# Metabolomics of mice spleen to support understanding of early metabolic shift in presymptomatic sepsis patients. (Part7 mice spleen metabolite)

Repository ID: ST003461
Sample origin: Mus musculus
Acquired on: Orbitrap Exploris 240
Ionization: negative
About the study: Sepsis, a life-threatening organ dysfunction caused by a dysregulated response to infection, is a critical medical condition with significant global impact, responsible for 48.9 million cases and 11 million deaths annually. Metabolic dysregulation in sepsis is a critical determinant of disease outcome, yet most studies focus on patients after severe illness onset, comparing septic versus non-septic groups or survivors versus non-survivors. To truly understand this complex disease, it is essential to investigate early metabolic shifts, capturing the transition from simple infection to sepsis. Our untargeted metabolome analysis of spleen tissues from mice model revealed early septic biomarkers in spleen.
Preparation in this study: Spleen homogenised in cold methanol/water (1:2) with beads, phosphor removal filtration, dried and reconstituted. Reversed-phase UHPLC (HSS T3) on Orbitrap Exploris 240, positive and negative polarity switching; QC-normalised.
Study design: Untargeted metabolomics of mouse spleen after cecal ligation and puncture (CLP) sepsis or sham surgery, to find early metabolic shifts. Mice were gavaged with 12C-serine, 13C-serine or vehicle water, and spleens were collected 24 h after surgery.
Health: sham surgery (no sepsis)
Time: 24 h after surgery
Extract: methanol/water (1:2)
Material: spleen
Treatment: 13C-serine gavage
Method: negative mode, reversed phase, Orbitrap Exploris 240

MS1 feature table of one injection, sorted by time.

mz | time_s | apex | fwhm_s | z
574.288 | 251 | 6.7e4 | 4 | -
187.030 | 251 | 6.3e4 | 5 | -
402.110 | 251 | 6.2e4 | 4 | 1
565.044 | 251 | 5.9e4 | 4 | 1
217.004 | 251 | 5.7e4 | 5 | -
637.124 | 251 | 5.5e4 | 5 | 1
358.104 | 252 | 4.6e5 | 7 | -
89.024 | 252 | 4.2e5 | 59 | 1
306.080 | 252 | 1.5e5 | 6 | 1
219.983 | 252 | 1.2e5 | 6 | -
257.957 | 252 | 1.1e5 | 6 | -
396.076 | 252 | 8.9e4 | 7 | 1
314.094 | 252 | 5.9e4 | 6 | -
263.994 | 252 | 5.8e4 | 6 | -
571.132 | 252 | 5.7e4 | 5 | -
282.030 | 252 | 5.5e4 | 5 | -
219.081 | 252 | 4.9e5 | 4 | 1
419.082 | 252 | 1.8e5 | 4 | 1
89.941 | 252 | 1.2e5 | 7 | -
421.948 | 252 | 1.1e5 | 7 | -
344.006 | 252 | 8.4e4 | 6 | -
314.114 | 252 | 7.7e4 | 6 | 1
373.076 | 252 | 7.1e4 | 7 | -
288.995 | 252 | 6.9e4 | 7 | -
235.076 | 253 | 4.1e5 | 4 | 1
428.086 | 253 | 2.7e5 | 7 | -
403.087 | 253 | 2.6e5 | 4 | 1
317.998 | 253 | 1.9e5 | 4 | -
567.272 | 253 | 1.2e5 | 2 | -
449.093 | 253 | 5.9e4 | 4 | -
293.008 | 253 | 5.7e4 | 7 | -
474.092 | 254 | 4.6e5 | 4 | 1
273.015 | 254 | 1.3e5 | 8 | -
307.969 | 254 | 1.2e5 | 4 | -
532.221 | 254 | 9.7e4 | 3 | -
287.987 | 254 | 6.3e4 | 4 | -
447.131 | 254 | 3.0e5 | 3 | 1
342.997 | 254 | 1.8e5 | 4 | -
596.882 | 254 | 1.0e5 | 3 | 1
389.003 | 254 | 9.0e4 | 4 | -
437.102 | 254 | 6.7e4 | 3 | -
511.792 | 254 | 6.2e4 | 3 | -
362.042 | 255 | 2.4e5 | 3 | 1
352.013 | 255 | 2.0e5 | 3 | 1
304.869 | 255 | 1.7e5 | 11 | 1
187.109 | 255 | 8.6e4 | 6 | -
445.152 | 255 | 7.6e4 | 3 | -
491.158 | 255 | 7.4e4 | 3 | -
317.044 | 255 | 6.4e4 | 4 | -
360.062 | 256 | 3.5e5 | 4 | 1
341.984 | 256 | 1.5e5 | 3 | -
350.034 | 256 | 1.3e5 | 4 | -
314.057 | 256 | 9.4e4 | 4 | -
343.981 | 256 | 8.3e4 | 3 | -
88.040 | 256 | 2.2e5 | 3 | -
615.330 | 256 | 1.0e5 | 2 | -
310.950 | 256 | 9.5e4 | 4 | -
320.979 | 256 | 8.0e4 | 4 | -
266.942 | 256 | 6.8e4 | 4 | -
246.978 | 256 | 6.2e4 | 3 | -
365.042 | 256 | 6.1e4 | 3 | -
230.984 | 256 | 5.6e4 | 4 | -
300.921 | 256 | 5.5e4 | 5 | -
445.116 | 256 | 5.5e4 | 5 | -
264.945 | 257 | 2.2e5 | 4 | -
234.956 | 257 | 1.8e5 | 3 | -
279.954 | 257 | 1.6e5 | 4 | -
136.028 | 257 | 8.3e4 | 3 | -
325.959 | 257 | 8.2e4 | 4 | -
587.353 | 257 | 8.0e4 | 3 | -
292.026 | 257 | 7.5e4 | 4 | -
516.925 | 257 | 6.5e4 | 3 | -
264.031 | 257 | 5.6e4 | 4 | -
173.093 | 258 | 1.7e5 | 4 | -
457.315 | 258 | 1.0e5 | 3 | -
386.113 | 258 | 6.6e4 | 3 | -
380.886 | 258 | 6.4e4 | 5 | -
217.083 | 258 | 3.6e5 | 3 | 1
185.057 | 258 | 1.3e5 | 3 | -
117.019 | 258 | 1.2e5 | 4 | -
808.419 | 259 | 1.4e5 | 3 | -
127.870 | 260 | 3.9e5 | 5 | -
205.840 | 260 | 1.9e5 | 4 | -
207.837 | 260 | 1.7e5 | 4 | -
163.941 | 260 | 1.4e5 | 10 | -
180.973 | 260 | 9.7e4 | 9 | -
221.843 | 260 | 8.2e4 | 7 | -
248.904 | 260 | 7.3e4 | 8 | -
303.914 | 260 | 7.0e4 | 8 | -
153.912 | 260 | 7.0e4 | 8 | -
133.907 | 260 | 6.9e4 | 5 | -
209.834 | 260 | 6.5e4 | 3 | -
129.867 | 260 | 6.4e4 | 4 | -
238.875 | 260 | 6.4e4 | 5 | -
293.885 | 260 | 6.4e4 | 5 | -
197.902 | 260 | 2.4e5 | 5 | -
229.874 | 260 | 2.1e5 | 7 | -
179.936 | 260 | 9.9e4 | 10 | -
511.793 | 260 | 8.2e4 | 5 | -
372.225 | 260 | 8.1e4 | 3 | -
